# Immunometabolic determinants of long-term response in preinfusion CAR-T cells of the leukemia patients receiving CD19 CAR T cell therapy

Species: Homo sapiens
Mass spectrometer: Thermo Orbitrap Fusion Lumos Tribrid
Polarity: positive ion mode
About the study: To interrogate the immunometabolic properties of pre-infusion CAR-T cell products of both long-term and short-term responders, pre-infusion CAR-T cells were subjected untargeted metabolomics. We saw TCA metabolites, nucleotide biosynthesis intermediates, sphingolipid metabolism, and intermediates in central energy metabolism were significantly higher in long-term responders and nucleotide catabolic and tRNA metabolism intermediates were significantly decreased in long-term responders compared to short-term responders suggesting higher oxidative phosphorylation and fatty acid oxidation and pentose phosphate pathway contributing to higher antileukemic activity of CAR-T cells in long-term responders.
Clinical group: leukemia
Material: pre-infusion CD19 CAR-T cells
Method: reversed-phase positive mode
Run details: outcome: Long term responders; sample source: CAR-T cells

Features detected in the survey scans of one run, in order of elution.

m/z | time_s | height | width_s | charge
1009.7397 | 376 | 4.2e5 | 4 | 2
1121.8197 | 376 | 4.1e5 | 4 | 3
841.7020 | 376 | 3.8e5 | 4 | 3
841.7844 | 376 | 3.7e5 | 4 | -
918.0371 | 376 | 3.7e5 | 4 | -
918.5841 | 376 | 3.7e5 | 3 | -
1262.1721 | 376 | 3.6e5 | 4 | -
918.4923 | 376 | 3.5e5 | 5 | -
1010.4419 | 376 | 2.4e5 | 5 | -
841.6179 | 376 | 2.2e5 | 6 | 3
1121.7091 | 376 | 2.1e5 | 3 | 1
1262.5479 | 376 | 2.0e5 | 4 | -
918.2193 | 377 | 5.8e5 | 3 | -
295.1518 | 377 | 4.2e5 | 3 | -
1009.6398 | 377 | 2.7e5 | 6 | -
777.1092 | 377 | 2.0e5 | 6 | -
918.6745 | 377 | 1.9e5 | 6 | -
1262.0474 | 377 | 3.6e5 | 3 | -
918.4013 | 377 | 3.5e5 | 5 | -
893.3024 | 377 | 2.8e5 | 4 | 1
766.5472 | 377 | 2.1e5 | 4 | -
1261.9215 | 377 | 1.9e5 | 3 | -
766.2610 | 378 | 6.2e5 | 3 | -
893.4693 | 378 | 5.3e5 | 3 | 3
765.9745 | 378 | 5.0e5 | 3 | -
1010.3415 | 378 | 3.8e5 | 4 | -
765.8316 | 378 | 3.2e5 | 4 | -
1071.9605 | 378 | 2.5e5 | 3 | -
1261.7969 | 378 | 2.1e5 | 6 | -
766.1182 | 378 | 6.1e5 | 4 | -
766.4047 | 378 | 2.7e5 | 5 | -
893.9701 | 378 | 2.4e5 | 7 | -
253.1618 | 379 | 7.6e5 | 34 | -
171.1491 | 379 | 4.7e5 | 6 | -
1107.7797 | 380 | 3.1e5 | 4 | -
1200.0085 | 380 | 2.1e5 | 4 | -
1107.8569 | 380 | 3.4e5 | 2 | -
1107.6235 | 380 | 2.3e5 | 2 | -
1200.0924 | 380 | 1.9e5 | 3 | -
1107.9332 | 381 | 2.8e5 | 3 | -
1108.0872 | 381 | 2.5e5 | 2 | -
1107.7008 | 381 | 1.9e5 | 3 | -
311.1468 | 383 | 2.1e5 | 4 | -
311.1651 | 384 | 1.3e6 | 33 | 1
178.2832 | 385 | 2.8e5 | 4 | -
318.1913 | 385 | 2.6e5 | 8 | -
1030.1705 | 385 | 6.1e5 | 3 | 3
271.1724 | 386 | 1.3e6 | 45 | 1
327.1781 | 387 | 1.8e5 | 3 | -
124.0523 | 388 | 1.4e6 | 92 | -
123.0553 | 388 | 1.2e6 | 82 | -
167.0127 | 388 | 3.5e5 | 171 | -
212.1645 | 389 | 2.8e5 | 3 | -
230.1752 | 389 | 1.7e5 | 2 | -
311.1469 | 391 | 2.3e5 | 4 | -
1319.3466 | 391 | 2.0e5 | 3 | 3
1222.3398 | 393 | 2.6e5 | 3 | -
118.0862 | 395 | 1.3e6 | 13 | -
288.1806 | 398 | 2.1e5 | 8 | 1
118.0862 | 399 | 1.4e6 | 11 | -
323.1651 | 399 | 1.7e5 | 35 | -
309.1495 | 399 | 6.3e5 | 37 | -
283.1726 | 399 | 2.0e5 | 51 | -
262.2377 | 401 | 2.9e5 | 3 | -
270.1599 | 402 | 3.8e5 | 35 | -
251.1463 | 402 | 6.6e5 | 34 | -
311.1468 | 403 | 3.9e5 | 8 | 1
124.0869 | 403 | 2.3e5 | 4 | -
122.0964 | 404 | 1.4e6 | 23 | -
131.1178 | 404 | 7.4e5 | 3 | -
155.1066 | 406 | 4.9e5 | 6 | -
327.1600 | 406 | 4.6e5 | 41 | -
295.1519 | 407 | 1.8e5 | 5 | -
131.1178 | 408 | 6.8e5 | 2 | -
131.1178 | 412 | 7.5e5 | 8 | -
266.1728 | 412 | 1.2e6 | 3 | 1
244.1908 | 412 | 1.2e6 | 3 | 1
198.1852 | 412 | 3.1e5 | 3 | -
180.1748 | 412 | 1.8e5 | 3 | -
195.1380 | 413 | 1.2e6 | 6 | 1
327.1965 | 413 | 4.3e5 | 25 | -
213.1485 | 413 | 3.6e5 | 6 | -
137.0960 | 413 | 3.2e5 | 31 | -
230.1752 | 413 | 2.7e5 | 5 | -
396.3107 | 416 | 1.4e6 | 3 | 1
257.0573 | 416 | 1.0e6 | 3 | 1
279.0393 | 416 | 6.0e5 | 3 | -
274.0839 | 416 | 4.5e5 | 3 | -
159.0804 | 416 | 4.2e5 | 3 | -
334.1861 | 417 | 2.4e5 | 4 | -
211.1329 | 419 | 2.3e5 | 10 | -
341.1940 | 419 | 1.7e5 | 3 | -
131.1178 | 420 | 7.0e5 | 5 | -
979.7286 | 420 | 3.0e5 | 3 | -
980.1299 | 420 | 1.9e5 | 2 | -
979.5285 | 420 | 2.1e5 | 4 | -
253.1049 | 421 | 1.8e5 | 3 | -
124.0869 | 421 | 3.8e5 | 3 | -
286.9583 | 424 | 2.1e5 | 3 | -
327.1416 | 424 | 3.8e5 | 5 | 1
284.9613 | 424 | 2.1e5 | 4 | -
339.1964 | 425 | 4.6e5 | 41 | -
322.1864 | 425 | 2.5e5 | 4 | -
123.0804 | 425 | 6.3e5 | 13 | 1
200.2373 | 426 | 4.0e5 | 4 | -
369.1886 | 427 | 2.1e5 | 9 | -
131.1178 | 427 | 6.8e5 | 9 | -
213.1305 | 427 | 2.8e5 | 33 | -
329.2145 | 428 | 8.0e5 | 32 | 1
1053.0736 | 428 | 2.1e5 | 3 | -
383.1746 | 429 | 2.1e5 | 3 | -
304.1757 | 429 | 1.7e5 | 5 | -
122.0964 | 430 | 1.4e6 | 7 | -
214.2529 | 430 | 5.6e5 | 6 | 1
302.1964 | 431 | 2.3e5 | 6 | -
1049.0754 | 431 | 1.2e6 | 3 | 1
261.1098 | 431 | 3.8e5 | 4 | -
1048.5738 | 431 | 3.1e5 | 4 | -
1048.8244 | 432 | 7.4e5 | 4 | 2
1049.5764 | 432 | 6.3e5 | 4 | -
227.1279 | 432 | 3.2e5 | 5 | 1
200.2373 | 432 | 6.5e5 | 3 | 1
358.2280 | 432 | 4.5e5 | 3 | 1
385.1834 | 432 | 2.3e5 | 5 | -
301.2851 | 433 | 2.4e5 | 3 | -
318.3004 | 433 | 2.4e5 | 3 | -
290.2691 | 434 | 1.6e6 | 3 | 1
311.1459 | 434 | 2.2e5 | 5 | -
118.0862 | 436 | 1.5e6 | 33 | -
122.0964 | 436 | 1.5e6 | 4 | -
178.2841 | 436 | 3.1e5 | 2 | -
288.2534 | 438 | 2.0e5 | 3 | -
272.2585 | 438 | 3.6e5 | 3 | -
200.2373 | 440 | 4.3e5 | 3 | -
288.2898 | 441 | 8.9e5 | 3 | 1
242.2843 | 442 | 1.9e5 | 3 | -
124.0869 | 442 | 2.4e5 | 4 | -
122.0964 | 444 | 1.6e6 | 9 | -
297.1859 | 445 | 1.4e6 | 33 | 1
227.1463 | 445 | 4.5e5 | 31 | -
214.2529 | 445 | 3.9e5 | 4 | -
211.1693 | 445 | 1.7e5 | 5 | -
250.1779 | 445 | 8.9e5 | 5 | -
258.1963 | 445 | 8.4e5 | 31 | -
372.2436 | 445 | 5.8e5 | 3 | 1
178.2828 | 445 | 2.7e5 | 3 | -
116.0525 | 446 | 9.6e5 | 51 | -
288.2898 | 447 | 9.1e5 | 3 | 1
269.2111 | 448 | 5.2e5 | 7 | -
309.2042 | 448 | 4.8e5 | 6 | 1
259.1899 | 448 | 2.6e5 | 24 | -
343.1883 | 448 | 4.2e5 | 3 | -
237.1671 | 448 | 4.0e5 | 44 | -
163.1480 | 448 | 3.0e5 | 46 | -
230.2480 | 448 | 2.7e5 | 5 | -
251.2007 | 448 | 2.4e5 | 6 | 1
244.2636 | 448 | 1.7e5 | 3 | -
263.1826 | 450 | 1.1e6 | 46 | -
321.1859 | 450 | 5.1e5 | 40 | -
527.2828 | 450 | 3.4e5 | 3 | 1
522.3275 | 450 | 1.8e5 | 3 | -
399.2356 | 450 | 1.8e5 | 5 | -
343.2956 | 450 | 3.0e5 | 3 | 1
240.2324 | 450 | 2.0e5 | 3 | -
318.1913 | 452 | 2.3e5 | 4 | -
223.0638 | 453 | 6.1e5 | 4 | -
225.1963 | 453 | 3.9e5 | 3 | 1
255.1612 | 454 | 2.0e5 | 14 | -
264.1858 | 454 | 1.9e5 | 25 | -
282.1963 | 455 | 4.6e5 | 47 | -
253.1800 | 455 | 2.7e5 | 4 | -
113.9636 | 455 | 6.8e5 | 13 | -
257.1744 | 455 | 5.1e5 | 40 | -
251.1827 | 456 | 1.0e6 | 30 | -
123.0552 | 456 | 9.5e5 | 4 | -
111.0201 | 456 | 4.2e5 | 16 | -
178.2837 | 456 | 3.2e5 | 3 | -
346.2225 | 456 | 2.0e5 | 7 | -
122.0964 | 459 | 1.5e6 | 7 | -
113.9635 | 459 | 8.2e5 | 2 | -
309.1859 | 459 | 6.3e5 | 27 | -
139.9878 | 459 | 5.5e5 | 22 | -
123.0552 | 460 | 9.0e5 | 4 | -
302.3056 | 460 | 1.3e6 | 3 | 1
460.2698 | 460 | 3.0e5 | 4 | 1
432.2384 | 461 | 9.3e5 | 3 | 1
267.1228 | 461 | 4.9e5 | 3 | -
105.0698 | 461 | 4.7e5 | 3 | -
425.1364 | 461 | 4.2e5 | 3 | -
445.2338 | 461 | 4.1e5 | 3 | 1
172.1695 | 461 | 3.1e5 | 4 | -
121.0647 | 461 | 2.4e5 | 4 | -
369.1698 | 461 | 2.4e5 | 2 | -
418.2227 | 461 | 1.8e5 | 3 | -
281.1021 | 461 | 1.7e5 | 3 | -
124.0869 | 461 | 3.3e5 | 4 | -
113.9636 | 462 | 8.8e5 | 9 | -
139.9878 | 462 | 5.6e5 | 3 | -
178.2834 | 462 | 4.3e5 | 6 | -
258.2791 | 462 | 2.9e5 | 3 | -
